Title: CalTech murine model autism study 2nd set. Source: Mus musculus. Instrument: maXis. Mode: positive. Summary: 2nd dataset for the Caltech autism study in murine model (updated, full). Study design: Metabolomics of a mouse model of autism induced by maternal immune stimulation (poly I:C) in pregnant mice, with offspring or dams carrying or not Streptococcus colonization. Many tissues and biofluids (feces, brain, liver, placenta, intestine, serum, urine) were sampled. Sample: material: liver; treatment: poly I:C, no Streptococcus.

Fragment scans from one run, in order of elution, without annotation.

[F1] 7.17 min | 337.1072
           m/z    intensidade
-----------------------------
       121.098             69
       130.999            123
       187.029             63
       193.029             65
       206.980             83
       223.050             65
       244.110             69
       261.117             86
       263.004             86
       271.074             65
       299.961             77
       335.175             71
       335.225            468
       337.104           1000

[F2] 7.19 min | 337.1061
           m/z    intensidade
-----------------------------
       149.089             71
       151.013            101
       190.170             69
       202.165             75
       221.992             66
       225.126             92
       263.002             73
       274.148             79
       281.043             69
       299.675            103
       319.682             66
       335.170             94
       335.221            482
       337.106           1000

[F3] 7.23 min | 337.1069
           m/z    intensidade
-----------------------------
        89.059             83
        97.004             96
       144.079             89
       179.991            103
       209.162            103
       239.976            129
       244.840             83
       247.176             86
       262.072             83
       291.173             99
       303.233            106
       335.169            119
       335.226            387
       337.104           1000

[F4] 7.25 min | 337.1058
           m/z    intensidade
-----------------------------
       129.073             70
       131.087             54
       145.103             70
       199.104             54
       211.032             80
       233.042             66
       234.877             73
       238.956             63
       255.068             59
       274.152             94
       306.023             82
       307.067             56
       335.223            329
       337.108           1000

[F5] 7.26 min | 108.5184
           m/z    intensidade
-----------------------------
        86.007            483
        87.003           1000
        96.002            535
        99.012            500
        99.947            431
       101.881            224

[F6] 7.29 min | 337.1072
           m/z    intensidade
-----------------------------
       110.104             88
       151.074             91
       155.094             88
       186.943            117
       192.114            133
       221.109            110
       239.080             91
       273.107            110
       286.145             88
       292.087             88
       294.114             97
       299.075            107
       335.222            367
       337.107           1000

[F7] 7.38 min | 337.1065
           m/z    intensidade
-----------------------------
       123.119             85
       134.997             60
       161.132             55
       168.791             95
       170.994             76
       243.016             55
       244.029             95
       254.998             79
       261.220             58
       263.005            134
       279.229             58
       335.153             83
       335.221           1000
       337.105            672

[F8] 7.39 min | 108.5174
           m/z    intensidade
-----------------------------
        81.031            361
        86.009            301
        87.006            325
        96.009           1000
        97.029            361
        98.013            398
        99.011            313

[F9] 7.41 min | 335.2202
           m/z    intensidade
-----------------------------
       110.069             62
       175.987             38
       186.028             55
       222.170             75
       242.152             57
       256.100             60
       261.048             46
       263.020             46
       284.101             40
       287.064             42
       299.202             51
       300.080             42
       333.206             57
       335.217           1000

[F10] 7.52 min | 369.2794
           m/z    intensidade
-----------------------------
       123.073             94
       133.102             97
       155.110            113
       159.116             89
       169.102            113
       183.119            156
       185.138             99
       211.144            159
       240.104            102
       241.162            151
       262.752            108
       278.126            132
       315.947             94
       369.283           1000

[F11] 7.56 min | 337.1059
           m/z    intensidade
-----------------------------
        99.079             59
       133.008             59
       133.099             68
       177.074             70
       218.988             57
       219.180             86
       237.992             66
       243.022             72
       262.984             78
       277.766             53
       292.178             64
       332.350             64
       335.220            293
       337.106           1000

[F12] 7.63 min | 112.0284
           m/z    intensidade
-----------------------------
        84.013             56
        88.023             92
        89.005            122
        89.948             41
        90.017            101
        93.021            312
        97.010             87
        97.029             64
        98.007            127
        99.018            255
       101.012             47
       106.016            133
       107.011             49
       112.027           1000

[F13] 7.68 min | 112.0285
           m/z    intensidade
-----------------------------
        84.015            132
        87.013             58
        89.005            113
        90.014             58
        93.021            483
        94.026             95
        97.012             62
        98.974             47
        99.018            134
       100.011            138
       106.016            161
       109.013            128
       109.848             70
       112.028           1000

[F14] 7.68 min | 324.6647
           m/z    intensidade
-----------------------------
       106.077            456
       125.003            706
       158.044            427
       190.063            500
       201.044            588
       212.972            441
       240.100           1000
       253.047            412
       274.178            500
       279.121            559
       279.142            559
       282.204            412
       288.154            809
       317.184            441

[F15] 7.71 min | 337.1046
           m/z    intensidade
-----------------------------
        79.051            100
       127.079             92
       151.095             96
       188.988            107
       203.099            111
       217.162            155
       221.118            122
       223.057            125
       255.144            107
       261.180            100
       303.241            133
       303.817            114
       317.253            136
       337.102           1000

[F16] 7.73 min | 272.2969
           m/z    intensidade
-----------------------------
        85.100             84
       107.050             72
       107.086            117
       112.029             87
       123.114             63
       136.062             84
       149.136             87
       176.994             60
       179.146            108
       224.140             90
       234.973            102
       237.127             93
       240.155             78
       272.296           1000

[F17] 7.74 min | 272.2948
           m/z    intensidade
-----------------------------
        99.988             69
       119.016             58
       131.002             41
       133.067             52
       149.018             36
       151.119             43
       161.122             52
       163.111             52
       168.027             64
       201.122             52
       225.006            105
       228.967             39
       233.117             92
       272.295           1000

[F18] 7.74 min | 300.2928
           m/z    intensidade
-----------------------------
       131.090             99
       133.064             87
       145.021            148
       155.087             91
       201.122            148
       203.074             99
       217.998            102
       231.102             91
       241.114            110
       253.271            288
       254.009             95
       265.058             91
       282.282           1000
       283.284            144

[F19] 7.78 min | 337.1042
           m/z    intensidade
-----------------------------
       149.010            123
       151.982            162
       154.941            106
       162.136            123
       168.981            111
       189.165            102
       250.090            119
       255.023            115
       278.962            119
       293.011            128
       330.918            162
       335.126            128
       335.217            260
       337.105           1000

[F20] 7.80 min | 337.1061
           m/z    intensidade
-----------------------------
        83.086             57
       107.080             73
       119.082             75
       128.063             77
       145.102             71
       149.101             61
       163.149             75
       167.029             57
       193.991             80
       248.010             64
       281.023             84
       294.153             64
       295.181             71
       337.106           1000

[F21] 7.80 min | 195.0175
           m/z    intensidade
-----------------------------
       112.022            805
       133.084            413
       134.025            413
       135.043            522
       141.951            565
       148.041            391
       149.955            478
       150.997           1000
       166.987            869
       171.017            587
       179.065            391
       183.998            717
       185.015            826
       185.104            739

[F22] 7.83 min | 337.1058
           m/z    intensidade
-----------------------------
        93.066             74
       108.057            131
       135.088             83
       140.069            107
       198.083             86
       217.197             83
       225.022             71
       246.917             71
       246.947             71
       255.202             54
       263.153             77
       275.214             60
       335.223            101
       337.108           1000

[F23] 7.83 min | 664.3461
           m/z    intensidade
-----------------------------
       119.085            186
       122.060            160
       140.076            202
       152.072            345
       188.092            681
       206.104            208
       294.078            182
       361.276           1000
       362.275            316
       580.300            479
       582.315            244
       646.339            440
       648.341            179
       664.340            935

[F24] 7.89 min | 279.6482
           m/z    intensidade
-----------------------------
        86.094            171
       104.108            245
       125.000            313
       131.003             98
       136.930            112
       181.026            372
       184.073            910
       198.968            130
       216.987             98
       240.100           1000
       241.105            189
       242.073            105
       258.047             96
       271.150            149

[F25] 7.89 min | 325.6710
           m/z    intensidade
-----------------------------
       107.083             94
       112.978            119
       118.917             94
       125.002            180
       131.011            102
       149.011            149
       165.945             88
       184.077            464
       211.092            105
       240.102            812
       280.148           1000
       289.185             97
       295.127            160
       319.196             91

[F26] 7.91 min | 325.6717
           m/z    intensidade
-----------------------------
       113.981            104
       118.918            112
       137.089            119
       166.066            101
       184.075            101
       198.965            149
       238.092            108
       240.102            661
       271.152            146
       280.149           1000
       282.144            134
       300.164            116
       309.227            108
       319.194            291

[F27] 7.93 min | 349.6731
           m/z    intensidade
-----------------------------
        86.097            171
        93.069             80
       158.039             80
       180.952             82
       181.025            151
       184.075            391
       198.973            187
       200.977             78
       228.052            102
       234.067             78
       240.099            540
       304.150           1000
       314.065            109
       335.282             96

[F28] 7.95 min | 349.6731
           m/z    intensidade
-----------------------------
       172.944            110
       181.028            187
       181.966            113
       184.073            202
       198.968            116
       210.060            116
       216.979            116
       219.103            113
       240.096            309
       270.119            122
       295.145            128
       304.150           1000
       313.160            110
       335.280            138

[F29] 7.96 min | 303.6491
           m/z    intensidade
-----------------------------
        81.056            189
       123.117            189
       125.002            438
       136.933            260
       162.949            249
       181.030            213
       184.074           1000
       185.022            195
       201.093            207
       201.960            177
       209.942            225
       216.974            266
       240.100            674
       246.976            177

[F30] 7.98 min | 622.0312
           m/z    intensidade
-----------------------------
       228.930             35
       245.936             26
       269.939             25
       287.234             27
       287.949             29
       299.950             24
       361.272            142
       362.275             74
       413.964             32
       455.992             37
       477.985             26
       540.011             73
       603.302             28
       622.027           1000

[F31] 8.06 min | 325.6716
           m/z    intensidade
-----------------------------
        83.051            310
       117.068            428
       190.983            440
       217.984            310
       229.988            345
       246.223            369
       271.146            655
       279.889            452
       280.147            976
       280.261            310
       281.168            381
       289.160           1000
       297.108            298
       324.126            643

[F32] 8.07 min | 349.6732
           m/z    intensidade
-----------------------------
       104.109            140
       111.082            159
       132.993            140
       167.044            237
       181.027            227
       184.075            242
       184.961            150
       207.096            174
       234.188            135
       240.100            193
       258.026            135
       303.718            237
       304.154           1000
       312.944            140

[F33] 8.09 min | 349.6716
           m/z    intensidade
-----------------------------
        95.087            625
        99.048            469
       136.063           1000
       150.012            484
       167.049            469
       184.072            438
       210.964            766
       240.105            641
       246.979            719
       259.026            672
       303.075            828
       304.148            578
       305.158            719
       314.089            547

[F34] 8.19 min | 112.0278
           m/z    intensidade
-----------------------------
        88.004            180
        90.014            141
        93.021            467
        97.011            341
        98.009            129
        98.974             52
        99.003             81
        99.022            260
       100.016             49
       102.130             57
       106.016            162
       107.014            280
       109.019            105
       112.028           1000

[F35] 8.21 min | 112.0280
           m/z    intensidade
-----------------------------
        75.006             59
        88.009             61
        90.017             61
        93.021            302
        97.011            243
        97.028             45
        98.005             41
        99.016            133
       100.008             44
       106.014             90
       107.014            157
       109.038             40
       110.021             47
       112.028           1000

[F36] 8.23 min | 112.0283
           m/z    intensidade
-----------------------------
        84.017            105
        88.004             61
        90.016             71
        93.020            200
        93.953             36
        97.011            111
        98.006            145
        99.020             56
       100.013            110
       106.014             79
       107.010             82
       109.019             87
       110.016             54
       112.028           1000

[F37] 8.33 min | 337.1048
           m/z    intensidade
-----------------------------
       133.098            111
       141.113             87
       169.019             96
       174.989             96
       184.073            138
       195.142             84
       203.809             93
       219.079             87
       234.928             96
       240.090             87
       242.943            123
       246.042             84
       324.690             90
       337.108           1000

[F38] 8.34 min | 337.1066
           m/z    intensidade
-----------------------------
       125.024             86
       149.014            186
       166.030            135
       179.020            100
       188.927            103
       196.046             83
       216.015            106
       235.171             83
       249.110             80
       261.095            109
       285.781             89
       299.145             86
       320.874             92
       337.104           1000

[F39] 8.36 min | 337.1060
           m/z    intensidade
-----------------------------
       123.039             93
       184.074            118
       193.038            100
       200.923            118
       240.095            318
       240.958            100
       271.910            100
       273.034            111
       283.943             96
       299.165            114
       303.181            129
       319.289            104
       335.063            104
       337.105           1000

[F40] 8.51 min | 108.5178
           m/z    intensidade
-----------------------------
        87.004           1000
        96.011            199
        97.010            205
       105.012            281

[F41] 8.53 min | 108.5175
           m/z    intensidade
-----------------------------
        77.998            268
        87.004            500
        95.010            342
        96.009           1000
        97.011            378
        98.015            354
       100.130            171
       105.034            500
       106.014            378

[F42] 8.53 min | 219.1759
           m/z    intensidade
-----------------------------
        80.950            107
       135.063             87
       149.021             79
       157.002            130
       161.094            123
       167.001            115
       177.006             63
       179.103            123
       195.018            296
       195.113             83
       196.018            115
       200.131             87
       206.103            111
       219.177           1000

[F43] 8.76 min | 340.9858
           m/z    intensidade
-----------------------------
       131.002            228
       181.149            127
       200.923            188
       201.006            130
       218.932            272
       231.960            134
       236.938            232
       248.938            228
       266.948           1000
       274.954            130
       283.139            167
       301.141            380
       322.973            518
       339.245            141

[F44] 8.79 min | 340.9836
           m/z    intensidade
-----------------------------
       152.902            121
       160.920            147
       218.932            124
       236.944            268
       244.947            173
       248.937            219
       266.949           1000
       274.871            115
       283.148            130
       284.953            138
       301.135            133
       322.977            274
       324.971            107
       339.274            104

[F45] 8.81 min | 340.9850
           m/z    intensidade
-----------------------------
       149.013            154
       167.077            130
       176.064            146
       200.916            154
       218.922            174
       254.947            209
       256.952            186
       261.879            202
       264.956            198
       266.947           1000
       281.173            134
       287.915            142
       292.961            304
       322.976            462

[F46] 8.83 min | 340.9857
           m/z    intensidade
-----------------------------
       110.013            117
       149.105            110
       167.023            128
       188.916            110
       218.928            165
       232.913            110
       248.941            216
       266.950           1000
       274.967            117
       283.937            172
       284.958            150
       289.966            183
       292.970            330
       322.977            476

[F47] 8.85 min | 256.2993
           m/z    intensidade
-----------------------------
       131.001            138
       135.113             93
       149.011            235
       150.997             90
       166.984            129
       184.983            119
       203.002            238
       217.940             80
       220.215             84
       223.043             87
       223.857            116
       231.903            180
       239.150            103
       256.300           1000

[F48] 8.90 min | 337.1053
           m/z    intensidade
-----------------------------
       149.010             70
       179.071             98
       228.959             68
       239.961             68
       252.897             73
       260.216             80
       277.211             68
       286.914             68
       297.944             93
       307.957             88
       331.010             68
       335.177            135
       335.310             98
       337.104           1000

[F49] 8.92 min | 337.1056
           m/z    intensidade
-----------------------------
       119.085            127
       151.071             80
       173.003            110
       184.952             80
       198.920             80
       209.028             97
       239.937            100
       266.945            147
       293.159             97
       299.985            100
       321.244             80
       322.963             87
       335.232             87
       337.106           1000

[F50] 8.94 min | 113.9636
           m/z    intensidade
-----------------------------
        74.930            156
        89.940            133
        90.948            593
        95.018            252
        99.006            215
       100.942            119
       102.007            378
       102.990            111
       107.951            156
       108.014            207
       111.017            622
       113.961           1000

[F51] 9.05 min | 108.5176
           m/z    intensidade
-----------------------------
        87.003           1000
        90.946            112
        96.010            788
        99.013            181
       106.016            144

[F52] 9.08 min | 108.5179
           m/z    intensidade
-----------------------------
        87.003            305
        96.008           1000
        97.009            267
        97.025            238
        98.013            829

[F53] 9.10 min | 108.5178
           m/z    intensidade
-----------------------------
        86.005            219
        87.003            411
        96.009           1000
        97.008            265
       104.036            265
       106.014            113

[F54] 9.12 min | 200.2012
           m/z    intensidade
-----------------------------
        98.094             50
       120.057             86
       130.944             72
       133.948             45
       138.969             38
       149.012             41
       153.101             48
       155.976             45
       195.960             48
       196.906             48
       200.203           1000

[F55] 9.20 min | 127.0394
           m/z    intensidade
-----------------------------
        75.968             89
        97.028             95
       102.971            100
       104.023             77
       109.072             66
       116.025             57
       116.953             52
       116.972            160
       118.964            103
       127.038           1000

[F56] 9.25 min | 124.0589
           m/z    intensidade
-----------------------------
        80.049            370
       115.966             82
       116.973            272
       124.058           1000

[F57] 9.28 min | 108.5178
           m/z    intensidade
-----------------------------
        86.008            494
        87.003           1000
        93.020            365
        96.005            565
       106.042            235

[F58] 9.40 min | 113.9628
           m/z    intensidade
-----------------------------
        90.947            142
        94.017            116
        95.013            123
       101.013             41
       112.004            104
       112.028             97
       113.962           1000

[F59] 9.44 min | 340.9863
           m/z    intensidade
-----------------------------
        96.097            172
       140.890            217
       182.908            202
       218.933            227
       227.930            197
       236.941            247
       237.174            182
       248.943            197
       262.873            227
       266.950           1000
       274.953            202
       292.964            273
       306.937            192
       322.958            252

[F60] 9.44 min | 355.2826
           m/z    intensidade
-----------------------------
        77.004             63
       167.026             58
       172.021             79
       175.135             49
       191.177             56
       242.163             51
       264.189             61
       297.110             58
       306.999             56
       311.375             70
       313.258             58
       331.302            354
       332.299             49
       355.280           1000

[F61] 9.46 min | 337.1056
           m/z    intensidade
-----------------------------
       165.130             73
       197.192             63
       200.911             63
       220.216             94
       236.947             53
       266.866            119
       278.987             53
       286.888             56
       293.994             73
       296.897             63
       309.170            104
       335.104             73
       335.239             78
       337.107           1000

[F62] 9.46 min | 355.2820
           m/z    intensidade
-----------------------------
       113.075             79
       157.106             46
       187.950             49
       203.997             47
       218.913             47
       290.834             60
       325.055             81
       328.945             63
       331.301             91
       338.375             49
       349.305             51
       353.228             49
       353.288             76
       355.281           1000

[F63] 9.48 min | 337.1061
           m/z    intensidade
-----------------------------
       157.007             77
       194.137            115
       220.878             75
       230.886             97
       236.950             97
       240.868             77
       248.938            132
       253.997             83
       264.954             75
       271.053             95
       277.154             77
       295.858             86
       335.228             77
       337.107           1000

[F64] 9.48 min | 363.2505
           m/z    intensidade
-----------------------------
       151.101            130
       179.017            111
       200.908            111
       272.066             96
       277.190            104
       282.119            159
       292.891            130
       293.836            107
       303.918            107
       318.109            119
       323.004             96
       361.182            148
       361.222            111
       363.249           1000

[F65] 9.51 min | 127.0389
           m/z    intensidade
-----------------------------
        84.959            142
        97.030             98
       109.048            102
       109.103             95
       115.969             95
       116.948             73
       116.973            222
       117.960             84
       127.037           1000

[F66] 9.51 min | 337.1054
           m/z    intensidade
-----------------------------
       127.081             83
       133.059            112
       163.911            149
       195.050             98
       200.918            112
       233.894             98
       255.081            105
       260.908             91
       287.007            138
       292.911            120
       294.007             87
       296.919            123
       307.066             87
       337.106           1000

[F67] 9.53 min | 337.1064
           m/z    intensidade
-----------------------------
       151.095             78
       185.019             64
       221.231             72
       223.099             78
       229.001             70
       236.941             83
       238.875             70
       240.903             61
       244.944             99
       250.962             61
       263.002             70
       290.141             56
       335.217             78
       337.104           1000

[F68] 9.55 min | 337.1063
           m/z    intensidade
-----------------------------
       119.048            114
       131.000            131
       222.014            135
       222.089            270
       249.117            135
       266.943            173
       267.069            118
       294.919            105
       302.908            143
       307.889            143
       315.141            143
       326.927            135
       329.193            127
       337.106           1000

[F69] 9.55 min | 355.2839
           m/z    intensidade
-----------------------------
        81.072            162
       131.088            198
       133.976            121
       148.921            121
       184.956            142
       254.294            113
       281.047            130
       282.009            113
       302.953            146
       313.289            154
       331.290            308
       339.385            125
       353.288            134
       355.279           1000

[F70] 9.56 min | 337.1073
           m/z    intensidade
-----------------------------
       164.947             98
       200.904             89
       214.123             89
       236.935             81
       248.935             81
       251.895             92
       266.949            164
       282.900             81
       294.912             84
       295.809             86
       296.913            104
       298.283             89
       322.999            112
       337.104           1000

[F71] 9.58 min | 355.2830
           m/z    intensidade
-----------------------------
        85.046            255
        97.009            264
       107.055            377
       117.072            283
       209.060            311
       212.944            255
       215.079            377
       238.927            226
       259.167            245
       331.267            387
       331.302           1000
       334.308            255
       341.026            311
       353.300            226

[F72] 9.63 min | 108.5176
           m/z    intensidade
-----------------------------
        78.000            194
        87.003           1000
        95.012            271
        96.010            743
        97.009            472
        98.015            194
        99.949            104
       105.030            215
       107.017            243

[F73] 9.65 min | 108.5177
           m/z    intensidade
-----------------------------
        87.003            986
        87.028            425
        96.012           1000
        97.951            384
        99.948            260

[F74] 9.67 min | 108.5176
           m/z    intensidade
-----------------------------
        87.004           1000
        93.021            268
        96.010            876
        97.009            299
        98.011            258
       105.016            526

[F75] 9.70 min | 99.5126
           m/z    intensidade
-----------------------------
        87.008            292
        96.008            180
        97.012           1000
        98.007            155

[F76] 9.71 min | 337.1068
           m/z    intensidade
-----------------------------
       140.974            167
       162.914            126
       167.005            147
       174.991            255
       176.986            103
       185.012            134
       189.006            165
       191.003            119
       225.045            106
       227.034            152
       335.156            340
       335.190            134
       335.256            106
       337.109           1000

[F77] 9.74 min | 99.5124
           m/z    intensidade
-----------------------------
        87.009            478
        88.003            151
        96.010            296
        97.008           1000

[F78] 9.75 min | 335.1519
           m/z    intensidade
-----------------------------
       142.979            366
       160.012            322
       167.002            339
       167.042            303
       186.999            393
       189.005            821
       209.083            303
       225.042            420
       243.055            330
       255.911            322
       279.092            393
       333.124            339
       333.158            393
       335.153           1000

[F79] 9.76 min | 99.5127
           m/z    intensidade
-----------------------------
        87.005            725
        88.002            962
        96.009            700
        97.007           1000
        98.008            350

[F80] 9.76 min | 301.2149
           m/z    intensidade
-----------------------------
        82.111             97
       111.088             84
       120.055             65
       123.119             76
       135.122            105
       149.136             70
       153.963             73
       190.098             73
       245.100             73
       254.902             73
       281.933             76
       286.080             73
       299.353             81
       301.218           1000

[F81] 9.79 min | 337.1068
           m/z    intensidade
-----------------------------
       111.116             76
       168.985             76
       171.029             94
       189.000            116
       193.065             85
       198.959             83
       204.898             85
       205.025             96
       239.062             83
       262.983            101
       277.076             85
       297.917             78
       335.155            452
       337.108           1000

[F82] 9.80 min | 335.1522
           m/z    intensidade
-----------------------------
       174.997            248
       183.032            341
       185.012            264
       213.018            295
       217.038            512
       226.978            240
       227.052            287
       263.050            271
       293.885            256
       294.903            488
       321.902            256
       333.158            644
       333.262            357
       335.150           1000

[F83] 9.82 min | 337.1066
           m/z    intensidade
-----------------------------
       125.020             95
       150.977             90
       189.010            118
       199.005            115
       200.910             87
       203.018            151
       216.968             95
       219.995             90
       236.936             90
       241.009             87
       295.094            112
       300.863             92
       335.125             92
       337.109           1000

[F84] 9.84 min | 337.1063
           m/z    intensidade
-----------------------------
       127.035             97
       163.994            127
       178.896             94
       202.927            131
       204.025             90
       217.039            109
       224.889            105
       228.897            131
       242.037            109
       315.855             94
       316.911            112
       335.145            315
       335.254             97
       337.105           1000

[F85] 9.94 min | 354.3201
           m/z    intensidade
-----------------------------
        90.057            203
       107.053            262
       121.094            297
       131.087            257
       141.111            178
       176.003            178
       203.020            183
       329.167            277
       331.303            653
       333.299            208
       338.338            282
       349.314            188
       352.290            188
       354.325           1000

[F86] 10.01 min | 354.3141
           m/z    intensidade
-----------------------------
        90.057            466
       117.075            511
       130.977            267
       160.989            237
       167.090            298
       190.012            237
       203.025            305
       205.024            290
       265.257            237
       311.150            466
       329.164           1000
       331.159            534
       331.303            778
       332.314            305

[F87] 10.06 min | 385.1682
           m/z    intensidade
-----------------------------
       155.000            322
       168.999            274
       170.973            212
       174.988            236
       189.008            513
       211.027            333
       213.019            218
       215.026            401
       233.084            301
       237.046            348
       251.044            212
       275.057            357
       383.168            675
       385.168           1000

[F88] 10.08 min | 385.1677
           m/z    intensidade
-----------------------------
       167.000            539
       185.013            264
       186.992            324
       189.006            511
       191.000            349
       199.002            292
       201.020            299
       203.018            250
       217.051            271
       229.046            296
       233.087            275
       237.044            268
       383.168           1000
       385.170            944

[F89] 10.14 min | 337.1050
           m/z    intensidade
-----------------------------
        83.051             99
        95.010             70
       123.119             56
       189.123             47
       218.928             52
       220.900             43
       275.827             88
       282.284             52
       282.904             56
       313.913             90
       318.259             47
       326.833             72
       333.022             43
       337.106           1000

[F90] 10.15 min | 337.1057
           m/z    intensidade
-----------------------------
       152.098             68
       161.129             66
       162.908             89
       196.883             60
       205.882             63
       220.869             58
       236.061             63
       248.941             89
       274.949             60
       294.909             60
       314.864             60
       314.920            110
       335.208             92
       337.103           1000

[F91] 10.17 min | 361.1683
           m/z    intensidade
-----------------------------
       131.000            105
       140.987            233
       142.999            108
       155.006            124
       183.034            105
       189.008            104
       191.001            105
       199.000            129
       203.011            132
       211.029            146
       229.039            164
       263.054            175
       359.169            253
       361.170           1000
